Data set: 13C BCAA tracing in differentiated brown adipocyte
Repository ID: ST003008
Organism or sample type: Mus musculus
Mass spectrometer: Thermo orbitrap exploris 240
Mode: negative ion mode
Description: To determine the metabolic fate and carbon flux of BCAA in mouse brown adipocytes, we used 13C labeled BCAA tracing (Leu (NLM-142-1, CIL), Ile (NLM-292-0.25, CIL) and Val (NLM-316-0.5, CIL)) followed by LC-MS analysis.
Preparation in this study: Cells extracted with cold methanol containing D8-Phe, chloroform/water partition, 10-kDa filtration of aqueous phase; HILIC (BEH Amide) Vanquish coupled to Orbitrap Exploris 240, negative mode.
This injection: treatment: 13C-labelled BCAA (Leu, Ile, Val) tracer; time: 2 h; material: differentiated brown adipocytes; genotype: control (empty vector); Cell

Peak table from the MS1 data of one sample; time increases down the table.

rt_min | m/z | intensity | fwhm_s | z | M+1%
7.18 | 207.051 | 5.6e5 | 3 | - | -
7.18 | 657.125 | 4.7e5 | 4 | 1 | 27
7.18 | 119.035 | 4.4e5 | 6 | - | -
7.18 | 160.025 | 2.5e5 | 6 | - | -
7.18 | 114.936 | 1.8e5 | 5 | - | -
7.18 | 406.002 | 1.5e5 | 3 | - | -
7.18 | 344.032 | 1.5e5 | 4 | - | -
7.18 | 258.073 | 1.1e5 | 4 | - | -
7.18 | 276.030 | 9.7e4 | 3 | - | -
7.20 | 350.040 | 1.9e5 | 3 | - | -
7.20 | 679.106 | 1.9e5 | 4 | - | -
7.20 | 233.047 | 1.5e5 | 8 | - | -
7.20 | 410.061 | 1.2e5 | 3 | - | -
7.20 | 391.054 | 8.7e4 | 4 | - | -
7.20 | 432.044 | 7.4e4 | 3 | - | -
7.21 | 235.992 | 3.7e5 | 9 | 1 | 7
7.21 | 71.014 | 3.6e5 | 3 | 1 | 12
7.21 | 241.012 | 2.1e5 | 3 | - | -
7.21 | 438.082 | 2.0e5 | 6 | 1 | 16
7.21 | 137.027 | 7.6e4 | 3 | - | -
7.22 | 101.024 | 6.5e5 | 6 | - | -
7.22 | 289.018 | 5.5e5 | 4 | 1 | 14
7.22 | 483.078 | 3.8e5 | 5 | 1 | 17
7.22 | 461.096 | 3.4e5 | 5 | 1 | 20
7.22 | 462.080 | 2.4e5 | 4 | - | -
7.22 | 72.993 | 2.3e5 | 8 | - | -
7.22 | 484.062 | 1.8e5 | 3 | 1 | 15
7.22 | 570.076 | 1.7e5 | 3 | - | -
7.22 | 301.066 | 1.3e5 | 6 | - | -
7.22 | 267.036 | 9.7e4 | 4 | - | -
7.24 | 274.025 | 9.9e5 | 4 | 1 | 11
7.24 | 288.034 | 9.8e5 | 4 | 1 | 14
7.24 | 442.069 | 4.8e5 | 3 | 1 | 17
7.24 | 313.969 | 3.6e5 | 5 | - | -
7.24 | 443.053 | 2.3e5 | 4 | 1 | 22
7.24 | 386.969 | 2.2e5 | 3 | - | -
7.24 | 331.948 | 2.0e5 | 3 | - | -
7.24 | 310.016 | 1.5e5 | 5 | - | -
7.24 | 279.035 | 1.5e5 | 8 | - | -
7.24 | 315.965 | 1.4e5 | 5 | 1 | 22
7.24 | 321.064 | 1.2e5 | 4 | - | -
7.24 | 278.032 | 1.2e5 | 3 | - | -
7.24 | 231.956 | 1.1e5 | 4 | - | -
7.24 | 327.002 | 1.1e5 | 7 | - | -
7.24 | 392.942 | 9.8e4 | 5 | - | -
7.24 | 638.098 | 8.5e4 | 5 | - | -
7.24 | 465.035 | 7.6e4 | 4 | - | -
7.24 | 331.998 | 7.4e4 | 5 | - | -
7.24 | 229.998 | 7.2e4 | 13 | - | -
7.25 | 309.032 | 4.3e5 | 8 | 1 | 18
7.25 | 331.014 | 2.2e5 | 9 | 1 | 19
7.25 | 464.051 | 1.8e5 | 4 | - | -
7.25 | 619.070 | 1.7e5 | 4 | - | -
7.25 | 303.024 | 1.4e5 | 5 | - | -
7.25 | 325.006 | 8.6e4 | 5 | - | -
7.25 | 357.012 | 8.2e4 | 7 | - | -
7.25 | 265.068 | 7.4e4 | 4 | - | -
7.25 | 372.027 | 7.2e4 | 5 | - | -
7.27 | 112.986 | 1.0e6 | 33 | - | -
7.27 | 154.012 | 2.3e5 | 13 | - | -
7.27 | 232.940 | 1.6e5 | 7 | - | -
7.27 | 316.061 | 1.5e5 | 3 | - | -
7.27 | 247.971 | 1.1e5 | 12 | - | -
7.28 | 236.015 | 5.7e5 | 13 | 1 | 9
7.28 | 214.033 | 3.3e5 | 12 | 1 | 10
7.28 | 382.100 | 7.8e4 | 3 | - | -
7.28 | 486.033 | 7.2e4 | 5 | - | -
7.30 | 203.031 | 2.0e5 | 3 | - | -
7.30 | 217.992 | 1.5e5 | 17 | 1 | 10
7.30 | 254.991 | 1.1e5 | 3 | - | -
7.31 | 318.018 | 1.8e5 | 12 | 1 | 13
7.31 | 428.057 | 1.2e5 | 3 | - | -
7.31 | 251.989 | 1.1e5 | 14 | - | -
7.32 | 194.906 | 4.4e5 | 5 | - | -
7.32 | 412.068 | 2.3e5 | 3 | - | -
7.32 | 486.043 | 1.2e5 | 4 | - | -
7.32 | 355.041 | 1.2e5 | 3 | - | -
7.32 | 305.996 | 7.4e4 | 20 | - | -
7.34 | 217.008 | 3.5e5 | 13 | - | -
7.36 | 73.029 | 2.7e5 | 4 | - | -
7.36 | 226.996 | 2.0e5 | 6 | - | -
7.36 | 563.032 | 1.0e5 | 4 | - | -
7.36 | 181.009 | 7.1e4 | 21 | - | -
7.38 | 272.054 | 3.6e5 | 4 | - | -
7.38 | 386.033 | 1.9e5 | 3 | - | -
7.38 | 71.014 | 1.2e5 | 14 | - | -
7.38 | 198.017 | 9.2e4 | 3 | - | -
7.38 | 294.036 | 8.0e4 | 4 | - | -
7.39 | 172.958 | 4.7e5 | 7 | - | -
7.39 | 246.981 | 1.1e5 | 20 | - | -
7.41 | 542.081 | 2.2e5 | 4 | - | -
7.41 | 264.109 | 8.1e4 | 4 | - | -
7.42 | 194.906 | 6.7e5 | 6 | - | -
7.42 | 146.966 | 1.6e5 | 9 | - | -
7.42 | 305.023 | 8.2e4 | 20 | - | -
7.43 | 534.097 | 2.2e5 | 3 | 1 | 26
7.45 | 258.039 | 2.8e5 | 4 | - | -
7.45 | 308.056 | 2.7e5 | 3 | - | -
7.45 | 258.047 | 9.3e4 | 12 | - | -
7.46 | 175.036 | 6.5e5 | 3 | 1 | 11
7.46 | 240.871 | 1.8e5 | 12 | - | -
7.46 | 272.089 | 1.3e5 | 4 | 1 | 12
7.46 | 238.870 | 1.2e5 | 12 | - | -
7.46 | 234.872 | 1.1e5 | 12 | - | -
7.46 | 237.871 | 1.0e5 | 12 | - | -
7.47 | 343.069 | 6.0e5 | 3 | 1 | 10
7.47 | 136.024 | 1.7e5 | 9 | - | -
7.47 | 425.072 | 1.0e5 | 4 | - | -
7.47 | 365.051 | 9.1e4 | 4 | - | -
7.49 | 374.066 | 3.5e5 | 3 | - | -
7.49 | 202.036 | 1.0e5 | 3 | - | -
7.49 | 455.062 | 8.1e4 | 3 | - | -
7.50 | 353.077 | 6.5e5 | 4 | 1 | 10
7.50 | 304.115 | 3.0e5 | 3 | 1 | 16
7.50 | 399.046 | 2.0e5 | 3 | - | -
7.50 | 375.059 | 1.1e5 | 4 | 1 | 28
7.50 | 403.555 | 1.0e5 | 4 | - | -
7.50 | 210.972 | 8.6e4 | 17 | - | -
7.50 | 320.056 | 7.9e4 | 10 | - | -
7.52 | 78.959 | 4.3e5 | 7 | - | -
7.52 | 188.963 | 1.4e5 | 8 | - | -
7.52 | 266.940 | 1.1e5 | 8 | - | -
7.52 | 243.099 | 1.0e5 | 3 | - | -
7.52 | 266.005 | 7.4e4 | 7 | - | -
7.53 | 194.906 | 9.7e5 | 11 | - | -
7.53 | 192.988 | 2.3e5 | 7 | - | -
7.53 | 195.906 | 1.5e5 | 16 | 1 | 12
7.53 | 179.038 | 1.3e5 | 23 | - | -
7.53 | 435.085 | 1.0e5 | 3 | - | -
7.53 | 296.974 | 8.3e4 | 7 | - | -
7.54 | 482.145 | 3.1e5 | 3 | 1 | 17
7.54 | 219.062 | 1.1e5 | 3 | - | -
7.54 | 274.992 | 1.1e5 | 8 | - | -
7.54 | 307.115 | 9.8e4 | 4 | - | -
7.54 | 504.126 | 7.7e4 | 5 | - | -
7.56 | 235.954 | 7.4e5 | 16 | - | -
7.56 | 440.132 | 3.2e5 | 3 | - | -
7.56 | 313.931 | 2.4e5 | 14 | 1 | 20
7.56 | 278.001 | 2.1e5 | 14 | - | -
7.56 | 116.929 | 2.1e5 | 20 | - | -
7.56 | 272.883 | 1.9e5 | 17 | - | -
7.56 | 225.099 | 1.8e5 | 4 | - | -
7.56 | 236.953 | 1.3e5 | 17 | - | -
7.56 | 208.935 | 1.1e5 | 12 | - | -
7.56 | 219.563 | 1.1e5 | 3 | - | -
7.56 | 196.994 | 7.9e4 | 18 | - | -
7.56 | 516.054 | 7.3e4 | 6 | 1 | 15
7.57 | 172.958 | 6.2e5 | 12 | - | -
7.57 | 88.988 | 3.8e5 | 11 | - | -
7.57 | 223.020 | 1.7e5 | 21 | - | -
7.57 | 232.979 | 1.0e5 | 14 | - | -
7.57 | 299.006 | 9.0e4 | 21 | - | -
7.57 | 154.947 | 8.6e4 | 16 | - | -
7.57 | 203.067 | 8.3e4 | 5 | - | -
7.59 | 188.020 | 2.7e5 | 3 | - | -
7.60 | 96.960 | 5.4e5 | 3 | - | -
7.60 | 428.059 | 1.3e5 | 2 | - | -
7.61 | 563.124 | 8.8e5 | 3 | 1 | 22
7.61 | 85.029 | 6.4e5 | 5 | - | -
7.61 | 130.023 | 6.2e5 | 4 | - | -
7.61 | 216.909 | 6.2e5 | 3 | - | -
7.61 | 111.009 | 5.9e5 | 5 | - | -
7.61 | 270.925 | 4.5e5 | 2 | - | -
7.61 | 537.097 | 3.5e5 | 3 | - | -
7.61 | 635.064 | 2.9e5 | 2 | - | -
7.61 | 200.945 | 2.3e5 | 3 | - | -
7.61 | 312.856 | 2.3e5 | 5 | - | -
7.61 | 112.012 | 1.8e5 | 4 | - | -
7.61 | 191.020 | 1.5e5 | 3 | - | -
7.61 | 86.033 | 1.4e5 | 5 | 1 | 12
7.61 | 238.891 | 1.3e5 | 2 | - | -
7.61 | 466.005 | 1.3e5 | 2 | - | -
7.61 | 210.911 | 1.3e5 | 4 | - | -
7.61 | 306.857 | 1.2e5 | 11 | - | -
7.61 | 585.106 | 1.2e5 | 2 | - | -
7.61 | 131.026 | 1.2e5 | 3 | - | -
7.61 | 177.023 | 8.4e4 | 4 | - | -
7.61 | 251.980 | 7.4e4 | 6 | - | -
7.63 | 444.023 | 5.1e5 | 5 | 1 | 12
7.63 | 73.030 | 3.1e5 | 16 | - | -
7.63 | 661.091 | 2.5e5 | 3 | - | -
7.63 | 429.058 | 2.3e5 | 3 | - | -
7.63 | 456.808 | 1.3e5 | 3 | - | -
7.63 | 281.058 | 1.2e5 | 3 | - | -
7.63 | 178.963 | 1.0e5 | 6 | - | -
7.63 | 352.832 | 8.9e4 | 3 | - | -
7.63 | 563.973 | 7.8e4 | 3 | - | -
7.64 | 314.877 | 7.5e5 | 3 | - | -
7.64 | 254.894 | 5.7e5 | 3 | - | -
7.64 | 119.035 | 4.4e5 | 37 | 1 | 6
7.64 | 336.859 | 4.2e5 | 4 | - | -
7.64 | 98.964 | 3.6e5 | 3 | - | -
7.64 | 292.895 | 2.9e5 | 3 | - | -
7.64 | 97.959 | 2.2e5 | 4 | - | -
7.64 | 162.982 | 1.9e5 | 158 | - | -
7.64 | 434.826 | 1.7e5 | 3 | - | -
7.64 | 218.905 | 1.5e5 | 4 | - | -
7.64 | 232.883 | 1.5e5 | 3 | - | -
7.64 | 541.991 | 1.4e5 | 3 | - | -
7.64 | 79.957 | 8.9e4 | 4 | - | -
7.64 | 234.932 | 8.6e4 | 3 | - | -
7.66 | 302.534 | 8.2e5 | 4 | 2 | 21
7.66 | 252.915 | 7.9e5 | 8 | - | -
7.66 | 726.024 | 2.8e5 | 4 | 1 | 18
7.66 | 175.937 | 1.6e5 | 4 | - | -
7.66 | 300.040 | 1.6e5 | 4 | - | -
7.66 | 176.933 | 1.2e5 | 4 | - | -
7.66 | 101.052 | 1.1e5 | 4 | - | -
7.66 | 203.074 | 1.1e5 | 4 | - | -
7.66 | 311.926 | 7.3e4 | 4 | - | -
7.67 | 251.959 | 6.7e5 | 3 | - | -
7.67 | 252.943 | 4.0e5 | 5 | - | -
7.67 | 145.042 | 3.0e5 | 5 | - | -
7.67 | 628.056 | 2.9e5 | 3 | 1 | 23
7.67 | 143.035 | 2.9e5 | 5 | - | -
7.67 | 270.970 | 2.2e5 | 3 | - | -
7.67 | 279.954 | 1.8e5 | 4 | - | -
7.67 | 290.956 | 1.5e5 | 3 | - | -
7.67 | 125.024 | 8.8e4 | 5 | - | -
7.67 | 748.006 | 8.7e4 | 4 | - | -
7.67 | 127.031 | 8.4e4 | 5 | - | -
7.67 | 99.045 | 7.6e4 | 5 | - | -
7.67 | 330.892 | 7.5e4 | 4 | - | -
7.69 | 270.932 | 7.2e5 | 5 | - | -
7.69 | 261.002 | 5.9e5 | 5 | - | -
7.69 | 305.028 | 5.5e5 | 3 | 1 | 9
7.69 | 352.045 | 4.6e5 | 3 | - | -
7.69 | 253.010 | 2.5e5 | 7 | - | -
7.69 | 153.991 | 2.2e5 | 8 | - | -
7.69 | 496.074 | 1.6e5 | 5 | - | -
7.69 | 258.986 | 1.5e5 | 4 | - | -
7.69 | 348.908 | 1.2e5 | 3 | - | -
7.69 | 390.991 | 1.2e5 | 3 | - | -
7.69 | 306.963 | 1.0e5 | 3 | - | -
7.69 | 310.855 | 9.1e4 | 7 | - | -
7.69 | 313.014 | 8.5e4 | 3 | - | -
7.69 | 309.856 | 7.9e4 | 7 | - | -
7.69 | 224.981 | 7.2e4 | 5 | - | -
7.70 | 168.991 | 9.2e5 | 4 | - | -
7.70 | 96.970 | 6.4e5 | 4 | - | -
7.70 | 338.988 | 6.4e5 | 3 | - | -
7.70 | 400.971 | 4.4e5 | 3 | - | -
7.70 | 248.984 | 4.2e5 | 5 | - | -
7.70 | 246.968 | 3.7e5 | 4 | - | -
7.70 | 402.987 | 3.1e5 | 3 | - | -
7.70 | 326.005 | 2.9e5 | 3 | - | -
7.70 | 73.029 | 2.9e5 | 35 | - | -
7.70 | 303.012 | 2.8e5 | 3 | - | -
7.70 | 834.116 | 2.5e5 | 3 | - | -
7.70 | 760.069 | 2.0e5 | 3 | 1 | 31
7.70 | 323.989 | 1.8e5 | 3 | - | -
7.70 | 304.044 | 1.5e5 | 3 | - | -
7.70 | 88.040 | 1.5e5 | 139 | - | -
7.70 | 398.955 | 1.5e5 | 3 | - | -
7.70 | 212.963 | 1.2e5 | 4 | - | -
7.70 | 385.013 | 1.0e5 | 3 | - | -
7.70 | 353.029 | 9.6e4 | 4 | - | -
7.70 | 782.052 | 9.4e4 | 4 | - | -
7.70 | 518.069 | 9.2e4 | 3 | - | -
7.70 | 228.958 | 7.7e4 | 4 | - | -
7.71 | 540.054 | 7.3e5 | 3 | 1 | 18
7.71 | 226.996 | 7.2e5 | 3 | - | -
7.71 | 744.105 | 4.4e5 | 3 | 1 | 27
7.71 | 337.035 | 3.5e5 | 3 | - | -
7.71 | 308.978 | 2.1e5 | 5 | - | -
7.71 | 326.961 | 1.5e5 | 5 | - | -
7.71 | 662.604 | 1.4e5 | 3 | - | -
7.71 | 684.084 | 1.2e5 | 4 | - | -
7.71 | 324.946 | 1.2e5 | 5 | - | -
7.71 | 424.049 | 1.2e5 | 3 | - | -
7.71 | 856.098 | 1.1e5 | 3 | 1 | 29
7.71 | 136.024 | 8.2e4 | 22 | - | -
7.73 | 88.988 | 8.1e5 | 14 | - | -
7.73 | 535.037 | 4.6e5 | 3 | - | -
7.73 | 377.066 | 3.4e5 | 3 | 1 | 16
7.73 | 310.994 | 2.8e5 | 3 | - | -
7.73 | 305.045 | 1.3e5 | 7 | 1 | 14
7.73 | 232.926 | 9.5e4 | 3 | - | -
7.73 | 195.051 | 8.4e4 | 10 | - | -
7.73 | 329.005 | 7.5e4 | 4 | - | -
7.74 | 236.988 | 7.4e5 | 9 | 1 | 6
7.74 | 235.992 | 1.9e5 | 9 | - | -
7.74 | 505.073 | 1.9e5 | 2 | - | -
7.74 | 135.021 | 1.6e5 | 22 | - | -
7.74 | 238.905 | 1.2e5 | 4 | - | -
7.74 | 290.100 | 1.1e5 | 4 | - | -
7.74 | 210.972 | 8.7e4 | 24 | - | -
7.75 | 189.052 | 1.0e6 | 3 | 1 | 7
7.75 | 138.980 | 5.9e5 | 8 | - | -
7.75 | 415.062 | 5.6e5 | 3 | - | -
7.75 | 288.950 | 2.2e5 | 25 | - | -
7.75 | 196.074 | 1.1e5 | 7 | - | -
7.75 | 240.871 | 9.7e4 | 7 | - | -
7.75 | 431.026 | 9.5e4 | 3 | - | -
7.75 | 356.881 | 8.3e4 | 6 | - | -
7.77 | 195.906 | 2.9e5 | 7 | - | -
7.77 | 179.038 | 1.5e5 | 33 | - | -
7.77 | 229.012 | 1.2e5 | 13 | - | -
7.77 | 220.983 | 1.0e5 | 5 | - | -
7.77 | 192.911 | 9.8e4 | 7 | - | -
7.78 | 235.954 | 7.5e5 | 4 | - | -
7.78 | 172.958 | 6.7e5 | 6 | - | -
7.78 | 272.883 | 3.3e5 | 6 | - | -
7.78 | 116.929 | 2.6e5 | 7 | - | -
7.78 | 313.931 | 2.0e5 | 3 | - | -
7.78 | 278.001 | 1.8e5 | 4 | - | -
7.78 | 208.935 | 1.3e5 | 4 | - | -
7.78 | 223.020 | 1.2e5 | 7 | - | -
7.78 | 232.979 | 8.7e4 | 5 | - | -
7.78 | 154.947 | 8.7e4 | 5 | - | -
7.78 | 146.966 | 7.3e4 | 3 | - | -
7.78 | 299.006 | 7.0e4 | 7 | - | -
7.80 | 323.029 | 8.3e5 | 5 | 1 | 11
7.80 | 613.140 | 5.4e5 | 3 | 1 | 23
7.80 | 132.030 | 5.3e5 | 9 | - | -
7.80 | 236.953 | 1.9e5 | 6 | - | -
7.80 | 154.062 | 1.8e5 | 7 | - | -
7.81 | 216.957 | 2.9e5 | 12 | - | -
7.81 | 294.935 | 2.5e5 | 7 | - | -
7.81 | 401.006 | 9.8e4 | 4 | - | -
7.81 | 312.946 | 8.8e4 | 7 | - | -
7.81 | 207.042 | 8.8e4 | 3 | - | -
7.82 | 319.044 | 2.1e5 | 5 | 1 | 11
7.82 | 621.085 | 2.0e5 | 3 | 1 | 19
7.82 | 278.968 | 1.7e5 | 5 | - | -
7.82 | 301.033 | 1.6e5 | 4 | - | -
7.82 | 310.994 | 1.4e5 | 5 | - | -
7.82 | 350.016 | 1.1e5 | 4 | - | -
7.82 | 590.007 | 8.3e4 | 3 | - | -
7.84 | 96.970 | 1.1e6 | 4 | - | -
7.84 | 632.100 | 1.0e6 | 3 | - | -
7.84 | 232.010 | 1.0e6 | 6 | 1 | 4
7.84 | 192.018 | 6.8e5 | 3 | - | -
7.84 | 443.046 | 6.0e5 | 4 | 1 | 11
7.84 | 566.123 | 5.1e5 | 6 | 1 | 23
7.84 | 118.999 | 3.8e5 | 2 | - | -
7.84 | 654.083 | 3.6e5 | 3 | - | -
7.84 | 603.075 | 2.0e5 | 4 | - | -
7.84 | 288.006 | 1.9e5 | 4 | - | -
7.84 | 452.036 | 1.8e5 | 4 | - | -
7.84 | 382.056 | 1.4e5 | 3 | - | -
7.84 | 174.937 | 1.3e5 | 4 | - | -
7.84 | 465.028 | 1.3e5 | 4 | - | -
7.84 | 120.981 | 1.2e5 | 3 | - | -
7.84 | 315.012 | 1.2e5 | 3 | - | -
7.84 | 307.997 | 1.1e5 | 5 | - | -
7.84 | 547.121 | 1.1e5 | 3 | - | -
7.84 | 382.042 | 9.3e4 | 4 | - | -
7.84 | 308.978 | 8.2e4 | 5 | - | -
7.84 | 211.026 | 8.1e4 | 4 | - | -
7.84 | 247.984 | 7.8e4 | 5 | - | -
7.84 | 268.974 | 7.3e4 | 3 | - | -
7.85 | 776.084 | 3.6e5 | 3 | 1 | 25
7.85 | 136.965 | 3.6e5 | 17 | - | -
7.85 | 798.066 | 2.2e5 | 5 | 1 | 40
7.85 | 378.994 | 2.0e5 | 3 | - | -
7.85 | 380.999 | 1.8e5 | 3 | - | -
7.85 | 415.990 | 1.3e5 | 3 | - | -
7.85 | 226.960 | 1.2e5 | 3 | - | -
7.85 | 399.010 | 1.1e5 | 3 | - | -
7.85 | 394.978 | 9.2e4 | 3 | - | -
7.85 | 643.025 | 8.2e4 | 3 | - | -
7.85 | 313.992 | 7.6e4 | 4 | - | -
7.85 | 470.047 | 7.4e4 | 4 | - | -
7.86 | 205.035 | 1.1e6 | 8 | 1 | 8
7.86 | 154.975 | 4.8e5 | 7 | - | -
7.86 | 232.952 | 2.5e5 | 7 | - | -
7.86 | 347.039 | 2.5e5 | 5 | 1 | 14
7.86 | 314.014 | 2.5e5 | 7 | - | -
7.86 | 455.047 | 1.9e5 | 4 | - | -
7.86 | 303.084 | 1.8e5 | 3 | - | -
7.86 | 268.013 | 7.9e4 | 3 | - | -
7.86 | 820.048 | 7.0e4 | 5 | - | -
7.88 | 314.965 | 3.4e5 | 5 | - | -
7.88 | 181.986 | 1.1e5 | 8 | - | -
7.88 | 291.084 | 9.2e4 | 5 | - | -
7.88 | 313.969 | 7.1e4 | 6 | - | -
7.89 | 236.023 | 7.4e5 | 3 | 1 | 7
7.89 | 587.030 | 5.0e5 | 5 | 1 | 15
7.89 | 297.004 | 3.2e5 | 4 | - | -
7.89 | 467.035 | 2.1e5 | 3 | - | -
7.89 | 129.019 | 1.7e5 | 4 | - | -
7.89 | 189.040 | 8.7e4 | 6 | - | -
7.90 | 271.057 | 3.8e5 | 3 | - | -
7.90 | 260.041 | 3.3e5 | 3 | - | -
7.90 | 273.038 | 1.1e5 | 6 | - | -
7.92 | 175.025 | 3.1e5 | 3 | - | -
7.93 | 359.064 | 5.3e5 | 4 | 1 | 11
7.93 | 168.991 | 2.6e5 | 8 | - | -
7.93 | 441.067 | 1.6e5 | 4 | - | -
7.93 | 246.968 | 1.2e5 | 14 | - | -
7.93 | 324.946 | 1.0e5 | 13 | - | -
7.93 | 218.031 | 7.2e4 | 4 | - | -
7.96 | 278.001 | 2.4e5 | 11 | - | -
7.96 | 561.108 | 1.6e5 | 3 | 1 | 19
7.96 | 196.994 | 1.2e5 | 12 | - | -
7.96 | 146.966 | 8.1e4 | 10 | - | -
7.99 | 354.061 | 1.1e6 | 3 | 1 | 11
7.99 | 154.062 | 2.5e5 | 24 | - | -
7.99 | 376.043 | 1.9e5 | 3 | - | -
